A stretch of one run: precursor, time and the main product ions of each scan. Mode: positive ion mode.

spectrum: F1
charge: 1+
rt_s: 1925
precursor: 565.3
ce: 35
n | Mass | INTENSITY
1 | 175.1 | 13
2 | 225.1 | 7
3 | 235.1 | 8
4 | 263.1 | 6
5 | 268.3 | 9
6 | 269.2 | 6
7 | 286.3 | 15
8 | 451.0 | 8
9 | 471.0 | 8
10 | 518.7 | 6
11 | 519.6 | 6
12 | 520.8 | 14
13 | 521.7 | 9
14 | 528.8 | 19
15 | 530.2 | 26
16 | 531.3 | 7
17 | 537.1 | 10
18 | 545.6 | 6
19 | 546.5 | 19
20 | 547.1 | 100
21 | 548.3 | 93
22 | 556.0 | 11

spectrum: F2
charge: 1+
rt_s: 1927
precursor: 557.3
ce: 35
n | Mass | INTENSITY
1 | 175.1 | 13
2 | 252.2 | 8
3 | 270.1 | 15
4 | 337.2 | 6
5 | 355.3 | 6
6 | 365.3 | 10
7 | 383.3 | 11
8 | 442.9 | 7
9 | 460.4 | 5
10 | 472.3 | 6
11 | 479.5 | 6
12 | 495.3 | 10
13 | 497.3 | 14
14 | 512.8 | 9
15 | 513.5 | 24
16 | 521.3 | 13
17 | 522.4 | 16
18 | 523.4 | 6
19 | 537.0 | 5
20 | 538.2 | 13
21 | 539.2 | 100
22 | 540.3 | 72

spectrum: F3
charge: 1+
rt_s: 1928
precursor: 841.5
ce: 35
n | Mass | INTENSITY
1 | 258.2 | 16
2 | 296.1 | 15
3 | 324.1 | 39
4 | 389.2 | 31
5 | 452.6 | 13
6 | 453.2 | 63
7 | 518.5 | 11
8 | 566.2 | 27
9 | 617.5 | 15
10 | 727.1 | 16
11 | 768.5 | 11
12 | 792.1 | 12
13 | 793.0 | 16
14 | 794.9 | 15
15 | 798.1 | 10
16 | 804.9 | 24
17 | 810.2 | 20
18 | 811.2 | 22
19 | 812.2 | 12
20 | 822.1 | 31
21 | 823.0 | 100
22 | 823.8 | 58

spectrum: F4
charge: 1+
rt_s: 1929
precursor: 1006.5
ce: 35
n | Mass | INTENSITY
1 | 389.3 | 17
2 | 488.3 | 11
3 | 557.2 | 9
4 | 656.4 | 43
5 | 670.4 | 14
6 | 674.3 | 9
7 | 688.3 | 14
8 | 725.3 | 16
9 | 743.4 | 6
10 | 802.3 | 5
11 | 803.5 | 14
12 | 820.3 | 100
13 | 838.3 | 48
14 | 856.4 | 23
15 | 874.5 | 13
16 | 942.4 | 11
17 | 969.9 | 7
18 | 970.9 | 7
19 | 979.5 | 7
20 | 987.1 | 14
21 | 988.2 | 38
22 | 989.1 | 24

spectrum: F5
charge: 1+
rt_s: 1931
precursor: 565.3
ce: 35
n | Mass | INTENSITY
1 | 175.1 | 10
2 | 225.2 | 6
3 | 268.2 | 11
4 | 269.2 | 6
5 | 286.2 | 18
6 | 451.2 | 9
7 | 470.9 | 13
8 | 472.0 | 8
9 | 503.1 | 5
10 | 519.0 | 5
11 | 520.1 | 6
12 | 521.3 | 11
13 | 523.0 | 5
14 | 526.9 | 5
15 | 529.1 | 14
16 | 530.3 | 14
17 | 545.2 | 8
18 | 546.9 | 100
19 | 548.2 | 88
20 | 549.5 | 5
21 | 555.6 | 7
22 | 556.2 | 9

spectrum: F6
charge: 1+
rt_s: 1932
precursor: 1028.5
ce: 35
n | Mass | INTENSITY
1 | 868.6 | 6
2 | 896.5 | 5
3 | 913.6 | 4
4 | 914.6 | 4
5 | 981.7 | 3
6 | 993.6 | 3
7 | 998.2 | 3
8 | 1000.8 | 3
9 | 1008.7 | 4
10 | 1009.7 | 12
11 | 1010.6 | 23
12 | 1011.6 | 100

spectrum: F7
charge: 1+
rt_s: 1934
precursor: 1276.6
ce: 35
n | Mass | INTENSITY
1 | 744.5 | 9
2 | 761.5 | 83
3 | 961.6 | 100
4 | 1061.5 | 10
5 | 1102.2 | 7
6 | 1130.1 | 10
7 | 1160.7 | 6
8 | 1174.9 | 5
9 | 1212.7 | 9
10 | 1216.2 | 6
11 | 1222.4 | 5
12 | 1224.4 | 7
13 | 1231.5 | 8
14 | 1232.6 | 7
15 | 1239.6 | 7
16 | 1240.6 | 21
17 | 1241.7 | 18
18 | 1242.6 | 7
19 | 1256.0 | 6
20 | 1257.9 | 18
21 | 1258.7 | 34
22 | 1259.7 | 19

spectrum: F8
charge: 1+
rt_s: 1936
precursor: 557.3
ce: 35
n | Mass | INTENSITY
1 | 175.1 | 16
2 | 252.2 | 10
3 | 270.0 | 20
4 | 288.1 | 6
5 | 337.2 | 6
6 | 355.2 | 11
7 | 365.2 | 16
8 | 372.2 | 7
9 | 382.3 | 5
10 | 383.2 | 13
11 | 460.4 | 6
12 | 462.9 | 7
13 | 495.3 | 12
14 | 496.5 | 7
15 | 497.3 | 11
16 | 513.3 | 34
17 | 520.7 | 6
18 | 521.6 | 9
19 | 522.5 | 12
20 | 538.3 | 11
21 | 539.3 | 100
22 | 540.3 | 85

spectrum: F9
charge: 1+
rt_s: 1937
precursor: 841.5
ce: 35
n | Mass | INTENSITY
1 | 324.2 | 9
2 | 389.2 | 17
3 | 453.3 | 35
4 | 500.3 | 8
5 | 550.3 | 10
6 | 566.2 | 12
7 | 726.6 | 13
8 | 727.3 | 14
9 | 792.9 | 18
10 | 794.7 | 13
11 | 797.1 | 11
12 | 802.0 | 10
13 | 804.8 | 22
14 | 805.8 | 9
15 | 810.0 | 11
16 | 811.0 | 8
17 | 814.3 | 11
18 | 818.0 | 8
19 | 820.9 | 18
20 | 822.1 | 30
21 | 823.1 | 100
22 | 824.0 | 45

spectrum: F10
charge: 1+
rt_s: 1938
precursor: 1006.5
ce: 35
n | Mass | INTENSITY
1 | 389.2 | 12
2 | 462.3 | 11
3 | 488.2 | 15
4 | 557.1 | 11
5 | 656.2 | 72
6 | 670.2 | 16
7 | 674.4 | 9
8 | 688.4 | 25
9 | 725.3 | 15
10 | 743.1 | 9
11 | 803.5 | 16
12 | 819.9 | 23
13 | 820.5 | 100
14 | 838.3 | 47
15 | 856.5 | 24
16 | 874.4 | 17
17 | 891.6 | 13
18 | 969.8 | 10
19 | 978.5 | 11
20 | 986.7 | 24
21 | 987.8 | 67
22 | 988.6 | 85

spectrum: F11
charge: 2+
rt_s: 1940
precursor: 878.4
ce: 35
n | Mass | INTENSITY
1 | 742.5 | 4
2 | 796.6 | 7
3 | 805.3 | 13
4 | 806.0 | 15
5 | 813.5 | 3
6 | 814.5 | 14
7 | 831.7 | 3
8 | 833.2 | 6
9 | 842.0 | 6
10 | 846.5 | 3
11 | 851.6 | 8
12 | 859.7 | 29
13 | 860.8 | 100
14 | 868.5 | 3
15 | 869.4 | 3
16 | 1151.5 | 4

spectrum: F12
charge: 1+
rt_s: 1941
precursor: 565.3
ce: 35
n | Mass | INTENSITY
1 | 175.2 | 8
2 | 225.2 | 7
3 | 268.1 | 8
4 | 286.3 | 11
5 | 451.2 | 10
6 | 470.9 | 9
7 | 471.9 | 6
8 | 506.2 | 5
9 | 519.0 | 7
10 | 521.0 | 8
11 | 521.8 | 5
12 | 523.6 | 7
13 | 528.9 | 21
14 | 530.2 | 15
15 | 531.3 | 5
16 | 536.1 | 7
17 | 545.0 | 9
18 | 546.2 | 16
19 | 547.0 | 100
20 | 548.1 | 85
21 | 549.1 | 6
22 | 556.8 | 5

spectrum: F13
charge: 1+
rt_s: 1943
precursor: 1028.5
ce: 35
n | Mass | INTENSITY
1 | 868.5 | 6
2 | 896.5 | 4
3 | 913.7 | 5
4 | 914.6 | 4
5 | 968.5 | 3
6 | 1001.2 | 4
7 | 1009.0 | 4
8 | 1009.7 | 19
9 | 1010.6 | 22
10 | 1011.6 | 100

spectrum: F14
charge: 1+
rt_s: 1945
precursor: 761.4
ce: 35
n | Mass | INTENSITY
1 | 286.1 | 10
2 | 360.3 | 39
3 | 385.3 | 12
4 | 391.1 | 8
5 | 402.2 | 7
6 | 431.2 | 27
7 | 459.2 | 27
8 | 548.3 | 22
9 | 565.4 | 9
10 | 569.4 | 9
11 | 587.2 | 21
12 | 647.0 | 11
13 | 674.5 | 8
14 | 701.4 | 22
15 | 725.0 | 14
16 | 726.6 | 7
17 | 738.7 | 10
18 | 739.6 | 10
19 | 742.9 | 51
20 | 743.7 | 73
21 | 744.5 | 100
22 | 752.0 | 7

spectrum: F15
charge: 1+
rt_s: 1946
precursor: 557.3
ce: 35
n | Mass | INTENSITY
1 | 175.1 | 10
2 | 252.1 | 6
3 | 270.1 | 14
4 | 337.2 | 5
5 | 355.2 | 8
6 | 365.1 | 10
7 | 372.4 | 4
8 | 383.2 | 10
9 | 443.2 | 5
10 | 472.3 | 5
11 | 495.4 | 8
12 | 496.5 | 5
13 | 497.4 | 8
14 | 512.4 | 5
15 | 513.3 | 28
16 | 521.1 | 8
17 | 522.3 | 12
18 | 523.3 | 6
19 | 536.9 | 5
20 | 538.0 | 8
21 | 539.2 | 100
22 | 540.3 | 66

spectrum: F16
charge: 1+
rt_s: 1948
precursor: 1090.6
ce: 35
n | Mass | INTENSITY
1 | 743.9 | 3
2 | 761.5 | 47
3 | 961.5 | 19
4 | 1070.8 | 4
5 | 1072.5 | 100
6 | 1073.5 | 7

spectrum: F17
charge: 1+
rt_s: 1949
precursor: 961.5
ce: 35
n | Mass | INTENSITY
1 | 431.1 | 3
2 | 744.5 | 6
3 | 761.6 | 100
4 | 912.0 | 4
5 | 941.9 | 4
6 | 942.8 | 14
7 | 943.6 | 16
8 | 944.6 | 8

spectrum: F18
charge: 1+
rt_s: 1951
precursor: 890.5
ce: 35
n | Mass | INTENSITY
1 | 761.5 | 51
2 | 807.7 | 3
3 | 808.7 | 4
4 | 816.3 | 4
5 | 817.2 | 9
6 | 825.6 | 5
7 | 826.5 | 5
8 | 854.5 | 4
9 | 863.1 | 5
10 | 863.9 | 5
11 | 871.1 | 7
12 | 871.8 | 61
13 | 872.6 | 100
14 | 873.7 | 8
15 | 880.4 | 8
16 | 881.1 | 11

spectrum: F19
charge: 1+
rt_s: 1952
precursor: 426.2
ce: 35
n | Mass | INTENSITY
1 | 159.0 | 7
2 | 177.0 | 6
3 | 194.0 | 7
4 | 222.0 | 100
5 | 240.1 | 11
6 | 279.2 | 13
7 | 297.2 | 6
8 | 333.1 | 6
9 | 343.3 | 9
10 | 380.1 | 9
11 | 381.2 | 11
12 | 382.3 | 18
13 | 383.2 | 6
14 | 385.0 | 8
15 | 390.1 | 10
16 | 391.2 | 7
17 | 397.2 | 5
18 | 398.2 | 20
19 | 407.6 | 54
20 | 408.2 | 87
21 | 409.1 | 37
22 | 425.8 | 11

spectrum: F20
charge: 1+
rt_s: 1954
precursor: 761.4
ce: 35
n | Mass | INTENSITY
1 | 286.3 | 5
2 | 360.1 | 32
3 | 402.2 | 5
4 | 431.2 | 18
5 | 459.1 | 19
6 | 548.3 | 17
7 | 565.4 | 5
8 | 569.4 | 10
9 | 587.2 | 19
10 | 604.3 | 5
11 | 646.8 | 12
12 | 701.5 | 11
13 | 714.8 | 8
14 | 716.8 | 5
15 | 724.7 | 11
16 | 726.5 | 5
17 | 727.4 | 5
18 | 738.9 | 14
19 | 740.2 | 6
20 | 742.2 | 8
21 | 743.3 | 83
22 | 744.4 | 100

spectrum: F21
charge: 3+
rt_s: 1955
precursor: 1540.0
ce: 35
n | Mass | INTENSITY
1 | 1224.7 | 10
2 | 1321.4 | 10
3 | 1336.6 | 11
4 | 1337.5 | 15
5 | 1346.4 | 11
6 | 1443.0 | 100
7 | 1443.7 | 56
8 | 1444.5 | 12
9 | 1480.0 | 9
10 | 1508.2 | 14
11 | 1514.2 | 8
12 | 1520.5 | 12
13 | 1522.9 | 25
14 | 1572.8 | 38
15 | 1580.4 | 9
16 | 1653.7 | 15
17 | 1755.0 | 14
18 | 1835.9 | 73
19 | 1836.6 | 59
20 | 1972.9 | 8
21 | 1981.4 | 61
22 | 1982.1 | 23

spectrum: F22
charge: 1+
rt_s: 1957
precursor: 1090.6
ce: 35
n | Mass | INTENSITY
1 | 744.5 | 3
2 | 761.5 | 65
3 | 961.6 | 22
4 | 1062.8 | 4
5 | 1071.2 | 6
6 | 1072.0 | 22
7 | 1072.6 | 100
8 | 1073.7 | 9

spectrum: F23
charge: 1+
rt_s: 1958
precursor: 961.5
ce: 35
n | Mass | INTENSITY
1 | 659.3 | 4
2 | 744.5 | 8
3 | 761.4 | 100
4 | 941.8 | 3
5 | 942.7 | 14
6 | 943.4 | 15
7 | 944.5 | 11

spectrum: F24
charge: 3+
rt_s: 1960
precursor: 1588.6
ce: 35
n | Mass | INTENSITY
1 | 992.9 | 11
2 | 1394.8 | 100
3 | 1442.7 | 14
4 | 1460.3 | 18
5 | 1491.6 | 82
6 | 1492.4 | 25
7 | 1515.9 | 17
8 | 1517.4 | 34
9 | 1518.1 | 16
10 | 1524.7 | 34
11 | 1528.4 | 22
12 | 1544.0 | 11
13 | 1553.0 | 20
14 | 1645.3 | 18
15 | 1682.0 | 11
16 | 1828.3 | 18
17 | 1835.8 | 34
18 | 1836.4 | 23
19 | 1909.3 | 96
20 | 1946.6 | 14
21 | 1981.3 | 46
22 | 1989.8 | 21

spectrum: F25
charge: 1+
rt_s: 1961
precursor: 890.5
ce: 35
n | Mass | INTENSITY
1 | 627.3 | 4
2 | 761.4 | 56
3 | 775.7 | 3
4 | 807.9 | 3
5 | 816.7 | 15
6 | 817.7 | 8
7 | 825.7 | 5
8 | 826.8 | 4
9 | 853.9 | 4
10 | 862.7 | 3
11 | 863.5 | 3
12 | 864.4 | 5
13 | 871.8 | 58
14 | 872.6 | 100
15 | 873.5 | 10
16 | 880.7 | 14

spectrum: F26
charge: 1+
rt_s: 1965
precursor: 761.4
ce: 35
n | Mass | INTENSITY
1 | 235.2 | 6
2 | 286.2 | 10
3 | 360.1 | 34
4 | 385.4 | 6
5 | 431.2 | 21
6 | 458.7 | 6
7 | 459.4 | 19
8 | 548.3 | 18
9 | 565.4 | 8
10 | 569.3 | 6
11 | 587.4 | 17
12 | 646.9 | 8
13 | 701.4 | 21
14 | 714.8 | 6
15 | 716.8 | 6
16 | 724.9 | 10
17 | 727.4 | 6
18 | 739.3 | 11
19 | 741.3 | 6
20 | 742.2 | 6
21 | 743.3 | 93
22 | 744.5 | 100

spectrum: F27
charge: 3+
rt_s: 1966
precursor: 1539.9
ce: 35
n | Mass | INTENSITY
1 | 1036.5 | 14
2 | 1297.4 | 16
3 | 1346.2 | 51
4 | 1383.8 | 21
5 | 1412.0 | 12
6 | 1433.6 | 20
7 | 1437.0 | 22
8 | 1442.8 | 66
9 | 1464.9 | 19
10 | 1479.2 | 16
11 | 1496.7 | 12
12 | 1508.0 | 22
13 | 1514.9 | 16
14 | 1521.5 | 19
15 | 1522.7 | 40
16 | 1572.3 | 17
17 | 1717.8 | 12
18 | 1762.6 | 13
19 | 1835.6 | 100
20 | 1836.3 | 16
21 | 1908.3 | 38
22 | 1981.4 | 31

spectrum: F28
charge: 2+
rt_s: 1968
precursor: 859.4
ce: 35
n | Mass | INTENSITY
1 | 299.2 | 44
2 | 408.2 | 32
3 | 537.3 | 31
4 | 557.5 | 23
5 | 605.2 | 26
6 | 696.4 | 83
7 | 697.0 | 72
8 | 778.2 | 31
9 | 813.5 | 40
10 | 840.7 | 36
11 | 841.3 | 22
12 | 842.1 | 100
13 | 928.4 | 41
14 | 1113.5 | 90
15 | 1114.6 | 51
16 | 1181.4 | 37
17 | 1228.6 | 51
18 | 1229.6 | 24
19 | 1310.6 | 36
20 | 1311.7 | 32
21 | 1391.6 | 42
22 | 1392.6 | 23

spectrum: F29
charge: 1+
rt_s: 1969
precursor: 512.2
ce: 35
n | Mass | INTENSITY
1 | 167.9 | 22
2 | 186.0 | 10
3 | 204.1 | 50
4 | 366.2 | 34
5 | 397.7 | 7
6 | 418.0 | 15
7 | 440.6 | 7
8 | 450.1 | 10
9 | 466.2 | 9
10 | 466.9 | 9
11 | 468.0 | 14
12 | 469.1 | 9
13 | 476.0 | 30
14 | 477.0 | 7
15 | 483.1 | 14
16 | 484.0 | 9
17 | 493.4 | 54
18 | 494.1 | 100
19 | 495.0 | 39
20 | 495.8 | 7
21 | 502.5 | 10
22 | 503.4 | 8

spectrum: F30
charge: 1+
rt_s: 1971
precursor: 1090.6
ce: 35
n | Mass | INTENSITY
1 | 548.2 | 3
2 | 744.5 | 7
3 | 761.5 | 73
4 | 872.3 | 4
5 | 961.5 | 26
6 | 1046.1 | 5
7 | 1054.4 | 5
8 | 1071.1 | 5
9 | 1072.0 | 38
10 | 1072.7 | 100
11 | 1073.7 | 9

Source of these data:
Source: Homo sapiens
Instrument: Thermo LTQ XL
Preparation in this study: Sweat pooled, frozen, lyophilized; SDS-PAGE in 2 gels (175 ug peptides or 2 ug protein), slices excised, in-gel digested, reversed-phase nanoLC-MS/MS (Easy-Spray PepMap) on LTQ XL.
Sample: material: sweat; method: gel loaded with 175ug_Peptide; treatment: exercise on treadmill; fraction: gel slice 3; chromatography: Reversed phase; Easy-Spray PepMap 50µm x 150µm, 100Å, 2µm
Title: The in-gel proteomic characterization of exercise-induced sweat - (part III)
